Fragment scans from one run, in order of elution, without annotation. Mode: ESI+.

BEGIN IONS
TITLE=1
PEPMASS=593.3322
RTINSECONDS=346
303.168 100
180.100 95
593.335 53
462.270 32
343.164 30
304.167 27
344.170 25
468.249 25
145.096 12
458.362 11
END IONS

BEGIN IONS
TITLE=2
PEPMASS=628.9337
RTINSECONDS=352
357.273 100
449.256 79
431.245 30
450.258 27
358.283 19
119.088 13
413.230 11
195.135 10
627.358 10
413.201 10
END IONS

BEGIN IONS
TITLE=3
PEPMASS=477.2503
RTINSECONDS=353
449.256 100
431.248 24
450.257 18
413.238 14
477.256 13
432.239 8
149.094 8
451.264 5
395.218 5
439.324 4
END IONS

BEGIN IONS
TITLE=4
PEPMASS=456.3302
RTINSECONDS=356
456.332 100
439.354 8
277.212 8
421.350 7
219.175 7
189.161 7
427.227 5
159.115 5
269.228 4
109.103 4
END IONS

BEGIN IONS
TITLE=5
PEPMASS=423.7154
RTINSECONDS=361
412.212 100
412.720 57
123.112 21
153.037 19
147.119 19
403.295 19
305.016 18
133.098 13
422.215 13
398.177 13
END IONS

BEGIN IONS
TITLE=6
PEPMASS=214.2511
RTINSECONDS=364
214.251 100
126.150 12
184.077 12
133.959 11
131.931 10
195.126 10
132.956 8
198.792 8
182.962 7
154.130 7
END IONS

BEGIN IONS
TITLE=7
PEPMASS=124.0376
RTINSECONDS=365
124.037 100
109.947 7
98.023 6
78.036 4
79.053 2
END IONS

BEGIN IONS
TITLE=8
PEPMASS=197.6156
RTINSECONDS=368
195.111 100
186.108 78
177.101 34
171.034 32
175.024 26
155.971 17
168.099 14
162.096 14
188.105 13
195.066 12
END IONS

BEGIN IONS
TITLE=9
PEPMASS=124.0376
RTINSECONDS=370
124.037 100
102.025 6
101.948 5
90.949 4
END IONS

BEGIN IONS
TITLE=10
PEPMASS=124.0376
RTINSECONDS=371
124.038 100
83.059 4
122.026 4
100.025 4
END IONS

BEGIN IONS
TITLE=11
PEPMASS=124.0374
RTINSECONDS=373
124.038 100
113.962 8
90.937 4
101.003 2
END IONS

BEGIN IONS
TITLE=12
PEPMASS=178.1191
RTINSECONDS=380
178.123 100
149.056 18
155.033 10
133.062 9
81.074 9
119.042 9
149.011 8
150.064 8
135.001 8
162.099 8
END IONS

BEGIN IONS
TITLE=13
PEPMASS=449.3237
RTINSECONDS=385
449.327 100
271.204 75
289.217 67
253.191 52
431.321 34
446.732 31
173.129 27
415.329 22
159.113 20
175.150 16
END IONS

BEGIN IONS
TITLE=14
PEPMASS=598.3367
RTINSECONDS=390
208.059 100
162.054 75
355.263 39
190.053 14
209.060 9
529.317 8
575.346 8
576.315 7
163.057 7
557.312 6
END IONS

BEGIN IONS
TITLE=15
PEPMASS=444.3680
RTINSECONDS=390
444.372 100
137.132 11
412.205 11
151.076 9
122.111 9
426.355 8
405.182 8
350.227 8
79.055 8
318.114 8
END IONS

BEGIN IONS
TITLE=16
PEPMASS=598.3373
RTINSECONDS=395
208.059 100
162.053 41
355.262 24
462.267 15
209.062 10
356.265 7
337.249 7
562.328 6
575.324 5
321.109 5
END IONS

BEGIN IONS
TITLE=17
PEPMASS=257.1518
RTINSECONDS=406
234.137 100
246.147 70
225.133 68
216.124 36
243.142 30
233.128 29
197.103 22
237.143 20
224.126 15
207.114 14
END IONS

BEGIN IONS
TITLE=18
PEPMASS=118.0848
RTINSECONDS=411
118.083 100
94.943 10
108.958 6
106.021 6
100.038 4
END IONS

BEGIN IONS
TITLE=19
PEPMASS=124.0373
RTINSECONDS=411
124.039 100
103.040 5
84.961 4
116.958 3
122.023 2
END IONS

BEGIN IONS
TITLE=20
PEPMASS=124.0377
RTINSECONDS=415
124.038 100
106.029 3
END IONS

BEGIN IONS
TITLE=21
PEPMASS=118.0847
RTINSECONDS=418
118.085 100
76.935 19
100.075 9
END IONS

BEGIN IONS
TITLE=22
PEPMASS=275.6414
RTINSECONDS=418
240.096 100
263.143 51
266.121 48
184.070 45
201.015 44
238.051 44
254.185 40
255.125 40
152.933 35
191.035 35
END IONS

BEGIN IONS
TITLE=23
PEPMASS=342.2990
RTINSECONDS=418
298.273 100
88.077 95
280.260 67
325.223 54
340.357 47
267.949 46
262.248 45
151.143 40
317.153 40
176.839 37
END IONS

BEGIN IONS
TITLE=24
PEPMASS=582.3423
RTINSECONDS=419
192.064 100
146.058 33
355.264 24
174.054 13
193.067 9
356.266 8
561.318 5
566.338 3
582.337 3
546.319 3
END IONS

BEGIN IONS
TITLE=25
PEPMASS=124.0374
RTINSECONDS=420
124.039 100
113.962 9
80.050 6
96.044 5
84.960 5
115.964 5
END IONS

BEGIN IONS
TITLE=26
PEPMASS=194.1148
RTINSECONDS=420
194.116 100
135.040 16
120.083 15
164.978 13
88.040 11
172.069 10
95.086 7
128.984 7
189.013 7
END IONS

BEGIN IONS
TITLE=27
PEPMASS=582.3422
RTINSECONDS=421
192.063 100
355.262 46
146.059 36
174.053 23
356.270 12
561.323 10
193.065 8
497.296 7
175.056 6
373.279 6
END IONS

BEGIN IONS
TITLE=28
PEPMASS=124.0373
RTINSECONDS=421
124.038 100
84.960 9
80.048 8
84.980 5
78.034 4
116.970 4
117.953 4
96.033 3
99.946 3
END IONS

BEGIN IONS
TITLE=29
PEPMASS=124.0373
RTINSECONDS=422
124.038 100
84.959 5
115.955 3
END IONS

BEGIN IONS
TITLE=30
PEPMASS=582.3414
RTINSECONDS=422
192.064 100
355.261 73
146.060 30
193.066 23
561.321 16
579.324 16
137.124 14
579.275 14
516.302 13
542.246 12
END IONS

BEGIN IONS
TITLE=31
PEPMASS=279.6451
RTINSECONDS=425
240.099 100
184.070 83
86.097 57
124.997 32
95.085 27
263.239 26
181.032 23
149.119 20
270.159 20
154.955 19
END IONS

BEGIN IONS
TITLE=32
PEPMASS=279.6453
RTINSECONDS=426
184.071 100
240.101 67
166.065 34
125.000 32
259.106 26
112.992 25
131.001 24
118.922 21
167.025 21
231.945 20
END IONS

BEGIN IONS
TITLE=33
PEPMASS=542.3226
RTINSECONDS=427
184.071 100
542.321 56
337.267 12
146.979 11
86.096 9
483.240 9
539.315 7
185.076 7
338.271 6
498.487 5
END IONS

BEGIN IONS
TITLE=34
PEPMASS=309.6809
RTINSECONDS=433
298.173 100
298.675 37
248.142 30
257.149 28
135.116 20
307.191 17
287.162 16
299.185 16
184.074 13
285.355 11
END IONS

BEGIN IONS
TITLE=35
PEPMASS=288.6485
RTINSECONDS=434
184.071 100
256.007 60
240.099 55
81.071 43
256.033 30
104.108 29
233.090 24
274.019 24
109.099 23
236.948 23
END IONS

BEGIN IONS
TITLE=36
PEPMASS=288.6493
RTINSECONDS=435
184.071 100
240.099 89
104.105 31
149.008 26
237.099 26
237.984 25
214.937 24
269.004 22
86.098 20
256.163 20
END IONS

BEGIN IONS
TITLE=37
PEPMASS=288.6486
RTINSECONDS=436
184.073 100
266.945 59
248.135 56
228.983 51
214.926 50
278.128 48
275.029 46
240.094 45
158.998 44
168.023 43
END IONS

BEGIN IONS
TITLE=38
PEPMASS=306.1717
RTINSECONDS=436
304.297 100
304.143 28
212.239 27
285.077 16
191.172 13
197.136 11
169.052 10
119.084 10
271.211 9
179.163 9
END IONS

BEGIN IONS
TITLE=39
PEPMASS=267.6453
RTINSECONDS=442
240.098 100
184.068 69
124.998 37
139.029 35
98.982 26
118.922 13
181.029 10
183.015 10
230.979 10
167.048 9
END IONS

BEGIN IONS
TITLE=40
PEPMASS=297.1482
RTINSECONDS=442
240.096 100
256.003 31
173.015 23
274.015 23
293.139 20
86.088 19
167.035 19
239.233 17
267.157 17
184.076 14
END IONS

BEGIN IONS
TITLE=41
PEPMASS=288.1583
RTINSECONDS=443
240.094 100
184.070 45
277.148 44
278.873 20
83.090 20
271.198 20
267.897 19
252.128 16
257.924 16
231.142 15
END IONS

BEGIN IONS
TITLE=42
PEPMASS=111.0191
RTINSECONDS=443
88.004 100
87.005 56
96.011 42
106.015 34
97.009 29
100.010 28
101.010 21
78.998 16
109.016 14
90.947 11
END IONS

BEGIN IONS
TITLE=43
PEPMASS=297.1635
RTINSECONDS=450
277.149 100
240.100 72
239.238 64
256.004 57
196.927 33
270.959 29
258.003 29
184.072 28
167.041 27
280.239 25
END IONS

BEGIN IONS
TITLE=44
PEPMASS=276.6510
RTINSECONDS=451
256.010 100
214.937 90
203.150 75
245.130 75
184.067 63
270.144 58
109.100 56
83.083 47
166.150 46
169.910 44
END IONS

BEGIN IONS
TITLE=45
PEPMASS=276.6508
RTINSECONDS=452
159.056 100
137.129 90
180.086 90
162.938 87
206.114 79
133.100 77
257.144 77
228.982 74
171.033 72
191.117 69
END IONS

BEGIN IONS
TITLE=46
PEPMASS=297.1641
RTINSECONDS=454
240.100 100
256.009 90
184.063 82
109.100 76
293.680 58
85.100 53
284.145 50
117.945 48
274.006 46
284.040 46
END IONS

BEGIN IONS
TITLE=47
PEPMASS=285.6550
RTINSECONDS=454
277.152 100
268.146 33
276.872 30
279.865 30
184.072 29
267.826 27
263.008 23
276.900 23
197.978 22
253.135 22
END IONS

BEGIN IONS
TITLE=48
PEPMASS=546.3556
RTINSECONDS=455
546.355 100
184.071 90
544.337 34
104.107 14
124.998 10
146.981 8
485.264 7
339.287 7
528.342 6
473.197 5
END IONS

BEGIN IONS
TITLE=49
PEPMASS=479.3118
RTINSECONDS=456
479.309 100
339.285 36
337.277 8
311.160 7
477.270 7
477.334 7
340.298 6
477.245 6
205.161 6
435.265 6
END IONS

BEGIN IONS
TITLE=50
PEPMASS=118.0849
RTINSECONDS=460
118.086 100
115.053 7
END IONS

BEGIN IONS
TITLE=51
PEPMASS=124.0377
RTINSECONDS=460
124.038 100
99.023 5
79.052 4
112.030 4
END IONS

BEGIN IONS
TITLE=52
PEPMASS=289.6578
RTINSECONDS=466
240.096 100
184.069 50
135.114 22
199.927 21
280.132 18
288.140 18
178.913 17
284.015 16
225.091 15
266.946 15
END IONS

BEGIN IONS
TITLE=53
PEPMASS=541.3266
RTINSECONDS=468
485.264 100
104.107 78
541.330 72
539.320 23
146.979 18
538.349 16
184.075 16
339.281 14
486.275 12
498.521 9
END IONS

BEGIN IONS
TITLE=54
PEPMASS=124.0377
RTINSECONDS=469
124.038 100
80.049 7
83.059 4
116.966 4
90.949 2
END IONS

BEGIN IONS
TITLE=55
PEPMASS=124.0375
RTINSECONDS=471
124.038 100
115.965 12
80.047 8
101.006 6
112.018 6
116.970 6
97.080 5
END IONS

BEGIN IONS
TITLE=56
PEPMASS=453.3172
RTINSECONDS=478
453.316 100
115.034 4
261.180 4
282.278 2
121.100 2
143.083 2
419.324 2
175.141 2
95.086 2
397.310 2
END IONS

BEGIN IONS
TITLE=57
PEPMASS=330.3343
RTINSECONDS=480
330.336 100
312.327 32
312.304 12
97.094 11
99.078 10
119.089 9
174.932 9
209.133 8
289.174 7
231.119 7
END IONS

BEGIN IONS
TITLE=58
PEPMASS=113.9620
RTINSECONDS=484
113.962 100
107.014 13
94.999 11
86.071 8
100.939 7
END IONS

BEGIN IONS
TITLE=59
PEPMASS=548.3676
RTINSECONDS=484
548.372 100
184.071 86
415.267 15
395.262 13
545.338 13
166.060 12
104.103 11
331.971 10
105.111 10
291.150 10
END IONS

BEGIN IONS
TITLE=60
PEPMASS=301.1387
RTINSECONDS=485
301.142 100
250.160 20
292.135 18
219.051 16
81.070 15
97.107 14
263.132 14
130.998 14
250.123 14
107.088 13
END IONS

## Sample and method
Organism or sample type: Mus musculus
Mass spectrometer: maXis
Genotype: wild type
Strain: C57Bl/6
Method: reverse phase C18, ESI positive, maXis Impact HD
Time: 6 months
Treatment: normal chow diet
Extract: ethanol-water (9:1)
Antibiotics: none
Material: feces
Title: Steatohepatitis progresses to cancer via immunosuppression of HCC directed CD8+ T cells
